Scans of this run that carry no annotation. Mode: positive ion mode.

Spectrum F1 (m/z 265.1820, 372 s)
<peaks>
• 105.0691=36
• 107.0855=52
• 123.0807=88
• 135.0763=67
• 135.1190=44
• 149.0962=96
• 150.1119=59
• 153.0481=37
• 161.0945=73
• 163.0182=42
• 163.1095=51
• 164.1178=39
• 177.1281=52
• 189.1675=50
• 191.1021=37
• 193.0812=34
• 201.1661=48
• 205.1607=65
• 206.1652=36
• 207.1084=35
• 209.1182=148
• 210.0715=53
• 222.1004=55
• 235.1310=167
• 237.1444=36
• 247.1238=39
• 247.1658=58
• 248.1674=43
• 249.1518=37
• 250.1542=174
• 263.1606=128
• 263.2378=476
• 265.1782=1000
</peaks>

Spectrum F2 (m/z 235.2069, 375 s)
<peaks>
• 108.0797=313
• 120.0804=100
• 121.0869=177
• 122.0737=129
• 122.0956=120
• 123.0787=170
• 124.0772=104
• 131.0750=82
• 134.0965=77
• 135.0818=84
• 138.0954=116
• 149.0067=102
• 163.1250=72
• 177.1321=88
• 192.2074=106
• 206.0963=102
• 206.1873=77
• 220.2078=200
• 231.0960=106
• 233.1522=95
• 235.2045=1000
</peaks>

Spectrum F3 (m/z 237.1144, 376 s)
<peaks>
• 105.0687=141
• 107.0859=144
• 108.0776=660
• 111.0432=176
• 122.0707=253
• 122.0938=465
• 123.1149=160
• 124.0741=429
• 125.0584=256
• 125.0834=157
• 128.0610=154
• 149.0675=266
• 153.0532=167
• 154.1255=205
• 160.9253=196
• 164.0893=202
• 167.1054=141
• 177.1054=141
• 177.1273=179
• 178.1572=154
• 181.0513=215
• 184.0571=186
• 189.1235=183
• 191.1022=157
• 196.2106=202
• 206.1890=247
• 208.1789=186
• 209.1174=885
• 217.1547=279
• 219.1351=272
• 220.1383=141
• 220.2054=314
• 221.1139=147
• 230.2623=205
• 235.1333=192
• 235.2050=1000
</peaks>

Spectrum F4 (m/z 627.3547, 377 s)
<peaks>
• 255.1223=41
• 261.1308=41
• 277.1004=39
• 297.0879=41
• 311.1800=61
• 315.1189=22
• 315.1511=71
• 315.1984=63
• 316.1529=31
• 316.2099=21
• 316.2802=21
• 317.1385=80
• 317.1893=101
• 318.1381=32
• 319.1824=28
• 319.2253=38
• 320.2214=26
• 321.2041=39
• 333.1669=1000
• 334.1703=216
• 335.1766=26
• 337.0957=43
• 349.1328=37
• 371.1732=23
• 474.2228=30
• 497.2300=25
• 501.2007=34
</peaks>

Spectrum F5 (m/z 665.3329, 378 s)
<peaks>
• 237.1069=47
• 256.0812=67
• 271.0939=87
• 279.0764=46
• 297.0890=110
• 299.0856=207
• 300.0838=64
• 317.0916=46
• 333.1653=272
• 337.1110=39
• 337.1396=77
• 349.1160=54
• 349.1425=59
• 351.1419=58
• 352.1548=53
• 354.1276=49
• 355.1487=1000
• 356.1513=183
• 357.2005=48
• 359.2196=128
• 363.7042=59
• 367.1461=40
• 368.1342=39
• 371.1516=40
• 373.1564=107
• 447.2386=63
• 543.2582=47
• 645.3212=159
• 646.3287=64
• 662.3068=54
• 663.2393=40
• 663.3229=65
• 665.3249=148
</peaks>

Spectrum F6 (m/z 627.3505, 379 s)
<peaks>
• 180.0216=31
• 188.0913=30
• 203.1480=30
• 237.8015=33
• 278.1159=25
• 295.0900=27
• 295.1886=25
• 297.0834=25
• 315.1565=35
• 315.1961=66
• 317.1373=90
• 317.1708=101
• 318.2035=26
• 319.1451=32
• 319.1846=24
• 320.1812=27
• 321.1984=37
• 333.1678=1000
• 334.1693=147
• 335.1772=62
• 336.1766=37
• 337.1049=78
• 572.6841=31
</peaks>

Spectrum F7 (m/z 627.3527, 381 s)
<peaks>
• 239.1250=40
• 277.1021=51
• 315.1461=60
• 317.1685=148
• 319.1891=38
• 333.1651=1000
• 334.1671=242
• 335.1827=147
• 337.1038=340
• 338.1072=42
• 339.1078=44
• 359.2005=68
• 397.1855=66
• 625.3419=75
</peaks>

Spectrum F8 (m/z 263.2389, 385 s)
<peaks>
• 107.0854=45
• 109.0629=50
• 121.0629=29
• 121.1047=31
• 123.0196=34
• 123.0824=56
• 133.1015=26
• 135.0796=26
• 135.1478=32
• 136.0901=44
• 138.0935=24
• 145.1010=29
• 147.1143=33
• 149.0971=49
• 150.1035=115
• 151.1115=89
• 155.0887=32
• 161.0968=50
• 163.1100=23
• 167.1477=31
• 177.1355=26
• 179.1459=31
• 187.0771=27
• 189.1180=42
• 191.1426=28
• 204.0644=32
• 205.1598=33
• 219.1353=29
• 235.1366=30
• 247.1700=32
• 247.2078=49
• 250.1533=68
• 261.1119=41
• 261.1579=46
• 261.2205=121
• 263.2363=1000
</peaks>

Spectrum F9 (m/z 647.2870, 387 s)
<peaks>
• 78.0578=21
• 333.1658=175
• 334.1738=28
• 335.1759=45
• 336.1869=28
• 337.1046=1000
• 338.1065=181
• 438.2136=31
• 473.0197=21
• 645.2811=25
</peaks>

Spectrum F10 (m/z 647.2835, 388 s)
<peaks>
• 167.0194=21
• 311.0117=20
• 315.1196=23
• 322.0009=20
• 324.0633=23
• 333.1699=101
• 334.1699=59
• 337.1046=1000
• 338.1060=143
• 339.1125=44
• 371.1696=24
• 512.7497=21
• 645.3082=25
</peaks>

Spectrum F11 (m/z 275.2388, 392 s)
<peaks>
• 93.0692=32
• 123.0829=23
• 132.9587=30
• 135.0812=31
• 136.0868=65
• 137.0946=70
• 149.0981=72
• 151.1070=30
• 156.0930=24
• 159.0390=32
• 159.1167=43
• 160.0941=40
• 163.1165=26
• 164.1227=26
• 173.9617=23
• 177.1250=24
• 179.1369=23
• 186.1029=45
• 190.1275=26
• 191.9769=49
• 201.0419=27
• 203.1086=39
• 205.1476=27
• 219.0819=38
• 219.1730=24
• 224.1237=33
• 233.1873=66
• 273.0919=32
• 273.1429=73
• 273.1830=58
• 275.2373=1000
</peaks>

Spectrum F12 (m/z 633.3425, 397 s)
<peaks>
• 140.9828=44
• 282.0977=51
• 283.0855=30
• 301.1022=29
• 311.1936=58
• 316.9320=44
• 317.1107=32
• 321.1683=36
• 333.1641=36
• 334.1799=49
• 335.1829=84
• 336.1426=34
• 336.1804=62
• 337.1035=1000
• 337.1605=112
• 338.1053=273
• 339.1523=272
• 339.2117=34
• 339.2505=54
• 340.0398=29
• 340.1519=79
• 340.2468=33
• 341.1632=29
• 349.1704=44
• 355.1582=29
• 358.1991=47
• 370.1767=44
• 487.1822=44
• 539.2576=50
• 568.8641=56
• 613.3367=84
• 613.4009=31
• 614.3224=38
• 615.3302=59
• 630.3290=48
• 631.3701=34
</peaks>

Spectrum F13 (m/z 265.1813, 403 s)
<peaks>
• 119.0834=122
• 122.0900=53
• 123.0815=78
• 125.0582=50
• 126.0937=58
• 135.1215=127
• 136.1171=78
• 147.0817=73
• 149.0982=86
• 150.1022=85
• 163.0186=122
• 163.1101=176
• 172.0715=79
• 191.1035=85
• 205.1585=70
• 209.1152=286
• 219.1780=171
• 220.1695=52
• 223.1616=57
• 226.9910=52
• 231.2097=52
• 232.2079=70
• 235.1286=81
• 247.2096=127
• 249.0455=58
• 250.2146=106
• 262.1200=77
• 263.1540=101
• 263.1962=95
• 263.2354=738
• 265.1783=1000
</peaks>

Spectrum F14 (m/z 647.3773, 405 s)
<peaks>
• 149.0579=60
• 239.1271=23
• 317.1721=69
• 318.1688=40
• 331.1487=36
• 331.1856=24
• 333.1677=274
• 334.1678=43
• 335.1837=271
• 336.1839=60
• 337.1053=1000
• 337.1883=42
• 338.1072=134
• 339.1458=25
• 340.1175=34
• 352.1555=26
• 369.1551=23
• 405.1434=24
• 437.1840=24
• 551.3529=27
</peaks>

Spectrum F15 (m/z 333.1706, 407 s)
<peaks>
• 105.0325=101
• 149.0594=117
• 151.1119=99
• 163.1127=77
• 177.1276=106
• 209.1502=72
• 226.1348=73
• 231.1508=73
• 243.0969=55
• 277.1823=74
• 315.1586=72
• 316.3128=74
• 317.1729=81
• 331.1493=92
• 331.1852=64
• 331.2086=191
• 331.2963=50
• 333.1671=1000
</peaks>

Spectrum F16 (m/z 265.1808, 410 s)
<peaks>
• 108.0807=46
• 111.0837=59
• 122.0693=45
• 123.0778=101
• 130.0744=50
• 143.0509=61
• 144.0836=105
• 149.0966=122
• 165.1295=52
• 189.1299=60
• 193.1544=82
• 206.1619=49
• 209.1576=46
• 210.1361=67
• 219.1738=118
• 231.1385=73
• 235.1385=49
• 245.1847=74
• 247.1740=53
• 247.2020=63
• 248.1927=73
• 250.1564=53
• 263.1099=57
• 263.1598=131
• 263.1988=114
• 263.2354=1000
• 265.1792=389
</peaks>

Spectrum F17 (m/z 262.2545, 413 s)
<peaks>
• 108.0778=78
• 121.0891=181
• 122.0928=84
• 123.0793=80
• 134.0962=120
• 135.1033=48
• 148.1125=45
• 149.0969=52
• 149.1160=53
• 151.1118=52
• 154.1192=36
• 175.1459=52
• 189.1252=35
• 201.1236=51
• 203.1821=130
• 204.1767=51
• 205.1651=41
• 206.1577=40
• 209.1172=60
• 219.1355=143
• 220.1409=86
• 237.1464=41
• 243.1373=38
• 262.2539=1000
</peaks>

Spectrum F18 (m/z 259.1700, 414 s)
<peaks>
• 121.0920=450
• 134.0982=1000
• 147.0814=241
• 158.9989=199
• 162.1251=293
• 163.1177=304
• 169.1595=335
• 187.1100=246
• 197.1544=408
• 219.1381=702
• 257.1140=351
• 257.1565=414
• 257.2475=209
</peaks>

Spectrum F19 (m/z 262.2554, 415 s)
<peaks>
• 63.9147=61
• 121.0886=145
• 128.0594=57
• 134.0948=164
• 135.0825=98
• 145.1049=38
• 147.0838=46
• 149.1367=56
• 151.1107=36
• 163.1101=54
• 219.1342=42
• 220.1355=74
• 237.1419=46
• 245.1904=51
• 247.2081=49
• 247.2383=49
• 262.2531=1000
</peaks>

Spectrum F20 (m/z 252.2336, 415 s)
<peaks>
• 109.0867=64
• 114.0953=84
• 126.0916=140
• 135.1108=53
• 136.1109=105
• 140.1011=112
• 152.1108=55
• 166.1219=63
• 172.0872=78
• 180.1378=68
• 182.1535=70
• 186.1047=58
• 187.1126=63
• 192.1360=71
• 196.1696=55
• 206.1925=91
• 209.1516=69
• 211.1093=54
• 218.1908=74
• 220.2048=78
• 233.1046=53
• 233.1470=80
• 233.1923=117
• 235.1674=112
• 235.2049=123
• 236.2123=48
• 237.1477=74
• 242.0713=81
• 250.1854=70
• 250.2170=90
• 252.2315=1000
</peaks>

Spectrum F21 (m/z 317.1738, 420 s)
<peaks>
• 89.0991=51
• 105.0349=159
• 106.0354=39
• 106.9888=50
• 149.0595=1000
• 150.0626=154
• 175.0727=44
• 188.1172=77
• 207.0270=38
• 223.0605=147
• 224.0572=37
• 225.0483=58
• 226.0417=82
• 227.0264=49
• 229.0054=39
• 235.1683=79
• 235.2444=39
• 243.1409=46
• 250.1391=51
• 259.1635=49
• 267.0133=35
• 275.1265=57
• 281.0530=51
• 287.0875=52
• 299.0703=70
• 315.1555=98
• 315.1913=88
• 315.2617=65
• 317.1705=159
</peaks>

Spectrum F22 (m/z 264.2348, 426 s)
<peaks>
• 89.1180=87
• 108.0849=91
• 109.1057=81
• 119.0815=63
• 122.0962=101
• 125.0792=143
• 126.0918=57
• 135.0776=56
• 177.0905=86
• 178.1654=67
• 183.1241=63
• 189.1635=59
• 207.1784=63
• 209.1170=147
• 211.1306=53
• 224.2045=149
• 231.2082=81
• 245.1523=72
• 247.1234=56
• 247.1725=122
• 247.2033=95
• 249.1839=81
• 261.0819=94
• 262.2565=100
• 264.2350=1000
</peaks>

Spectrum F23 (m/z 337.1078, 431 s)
<peaks>
• 167.0711=23
• 221.1421=17
• 241.1727=15
• 243.2055=23
• 249.1607=17
• 252.2305=28
• 253.0794=21
• 263.1279=32
• 287.1364=16
• 293.1716=42
• 297.2390=32
• 299.1618=32
• 299.2739=22
• 320.2967=23
• 335.2176=31
• 335.2531=20
• 335.2969=22
• 337.1054=1000
</peaks>

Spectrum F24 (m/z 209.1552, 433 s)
<peaks>
• 50.0464=72
• 91.0547=102
• 97.0651=51
• 104.0496=67
• 105.0713=62
• 107.0865=124
• 109.0650=92
• 109.0993=67
• 111.0791=74
• 121.0985=121
• 123.0832=126
• 123.1169=52
• 124.0539=137
• 125.0945=57
• 135.0798=62
• 149.1083=74
• 151.0754=69
• 153.0891=70
• 153.1214=72
• 155.1095=222
• 167.1145=59
• 171.1052=77
• 175.1453=51
• 178.0759=50
• 179.1031=60
• 189.1616=201
• 191.1754=51
• 192.1851=59
• 193.0718=76
• 193.1217=112
• 193.1620=101
• 194.1326=119
• 206.1568=70
• 207.1374=60
• 207.1745=135
• 209.1546=1000
</peaks>

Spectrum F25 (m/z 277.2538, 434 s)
<peaks>
• 119.0833=102
• 131.0889=79
• 134.0964=63
• 135.0819=73
• 137.0923=99
• 137.1349=71
• 143.1402=66
• 144.1457=77
• 149.0186=60
• 149.0949=196
• 155.1460=58
• 159.1184=104
• 161.1041=128
• 161.1323=82
• 162.0956=94
• 163.0756=73
• 163.1092=132
• 165.0559=190
• 165.0818=77
• 175.1110=77
• 177.1486=85
• 179.1065=128
• 180.1403=71
• 207.2077=95
• 217.1532=67
• 221.1161=114
• 224.1271=169
• 225.2363=78
• 237.1823=83
• 250.2208=78
• 259.1552=69
• 261.1417=113
• 275.1494=118
• 275.2009=173
• 275.2315=56
• 277.2532=1000
</peaks>

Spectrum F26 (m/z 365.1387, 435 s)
<peaks>
• 145.1118=81
• 147.0734=53
• 219.0590=90
• 249.0748=95
• 253.1391=82
• 261.0768=55
• 266.2426=53
• 299.1527=75
• 311.0765=54
• 341.1402=73
• 363.1902=53
• 363.2513=53
• 363.3242=104
• 365.1369=1000
</peaks>

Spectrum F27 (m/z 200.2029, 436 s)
<peaks>
• 106.9930=36
• 116.0612=32
• 118.9415=58
• 141.0703=49
• 142.0787=47
• 144.1437=48
• 145.0639=52
• 155.0850=149
• 156.0894=37
• 157.1007=55
• 158.0008=33
• 160.0829=45
• 170.1110=144
• 177.0815=37
• 178.1027=50
• 183.1040=72
• 185.0926=53
• 185.1343=159
• 186.0934=113
• 187.0996=58
• 188.1102=52
• 190.9357=53
• 200.2018=1000
</peaks>

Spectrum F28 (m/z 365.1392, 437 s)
<peaks>
• 136.0883=67
• 157.0970=44
• 164.0806=53
• 167.0704=43
• 209.0954=65
• 261.1788=54
• 265.0968=47
• 265.1410=62
• 313.2533=63
• 321.1021=62
• 327.1925=54
• 349.2733=46
• 362.3111=50
• 363.1354=42
• 363.1887=48
• 363.2506=45
• 365.1361=1000
</peaks>

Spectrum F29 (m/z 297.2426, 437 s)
<peaks>
• 71.0719=88
• 123.0424=86
• 131.0015=56
• 134.1023=53
• 136.1118=56
• 137.0623=86
• 149.0639=66
• 151.0745=112
• 157.1084=84
• 165.0154=87
• 167.1414=55
• 179.1084=59
• 195.1343=53
• 195.1763=59
• 204.1186=87
• 207.0978=63
• 221.1157=65
• 225.8655=108
• 235.1666=62
• 250.2146=112
• 257.1496=123
• 257.2389=57
• 263.1910=65
• 277.2238=94
• 279.2280=100
• 281.0546=116
• 281.2450=109
• 282.2702=65
• 282.2960=69
• 295.1271=56
• 295.1907=182
• 295.2238=73
• 297.2397=1000
</peaks>

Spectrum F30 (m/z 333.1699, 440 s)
<peaks>
• 57.9277=85
• 105.0346=68
• 109.1018=63
• 149.0606=379
• 150.0651=77
• 169.1931=78
• 195.1258=92
• 221.1268=71
• 232.0435=82
• 233.1887=78
• 291.1916=55
• 293.1714=62
• 295.7060=85
• 313.1940=67
• 324.1851=78
• 331.1919=131
• 333.1651=1000
</peaks>

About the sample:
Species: Cyanobacteria
MS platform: maXis
Preparation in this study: Crude extracts of field-collected cyanobacteria analysed by LC-MS/MS on a Bruker maXis instrument.
This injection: material: field-collected marine cyanobacteria crude extract; method: maXis LC-MS/MS
Data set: Marine Cyanobacteria of Panamanian and Red Sea Origin
